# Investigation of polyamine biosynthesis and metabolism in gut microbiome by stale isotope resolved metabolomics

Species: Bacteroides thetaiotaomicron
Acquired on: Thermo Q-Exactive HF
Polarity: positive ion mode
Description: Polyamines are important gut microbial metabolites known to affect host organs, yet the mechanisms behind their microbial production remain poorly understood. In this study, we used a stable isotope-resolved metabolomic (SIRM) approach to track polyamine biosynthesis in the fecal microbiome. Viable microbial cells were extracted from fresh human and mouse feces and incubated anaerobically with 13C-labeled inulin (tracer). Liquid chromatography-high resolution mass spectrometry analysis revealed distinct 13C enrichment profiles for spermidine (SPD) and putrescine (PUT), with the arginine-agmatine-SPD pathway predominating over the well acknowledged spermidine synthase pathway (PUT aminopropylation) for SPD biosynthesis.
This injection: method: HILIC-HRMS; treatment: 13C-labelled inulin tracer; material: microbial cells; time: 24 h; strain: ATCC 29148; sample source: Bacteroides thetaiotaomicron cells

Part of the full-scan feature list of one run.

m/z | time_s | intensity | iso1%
321.2018 | 102 | 6.9e5 | -
374.2443 | 102 | 4.7e5 | -
560.4710 | 102 | 3.7e5 | -
328.7044 | 102 | 3.2e5 | -
267.7847 | 102 | 2.9e5 | -
475.9476 | 102 | 2.5e5 | -
292.9443 | 102 | 2.5e5 | -
434.5339 | 102 | 2.1e5 | -
342.2053 | 102 | 2.0e5 | -
268.1761 | 102 | 1.9e5 | -
292.1922 | 102 | 2.4e6 | -
370.2336 | 102 | 7.5e5 | -
403.9291 | 102 | 6.5e5 | -
356.7108 | 102 | 6.1e5 | -
347.6280 | 102 | 4.9e5 | -
515.6249 | 102 | 4.7e5 | -
404.0629 | 102 | 3.4e5 | -
324.6209 | 102 | 2.6e5 | -
291.1932 | 102 | 2.5e5 | -
395.5773 | 102 | 2.0e5 | -
320.9511 | 103 | 1.4e6 | -
432.7393 | 103 | 9.3e5 | -
760.2208 | 103 | 2.9e5 | 50
370.6348 | 103 | 2.9e5 | -
370.7402 | 103 | 2.4e5 | -
666.3681 | 103 | 2.2e5 | -
324.8216 | 103 | 2.0e5 | -
429.7586 | 103 | 2.0e5 | -
647.4588 | 103 | 2.4e6 | 43
391.9964 | 103 | 1.2e6 | -
437.2681 | 103 | 8.8e5 | 79
540.4263 | 103 | 8.0e5 | 45
684.2031 | 103 | 7.9e5 | 61
347.2270 | 103 | 7.8e5 | -
290.7916 | 103 | 7.4e5 | -
313.5979 | 103 | 7.3e5 | -
462.5401 | 103 | 6.9e5 | 33
328.2027 | 103 | 6.9e5 | -
513.8094 | 103 | 5.9e5 | -
370.4343 | 103 | 5.0e5 | -
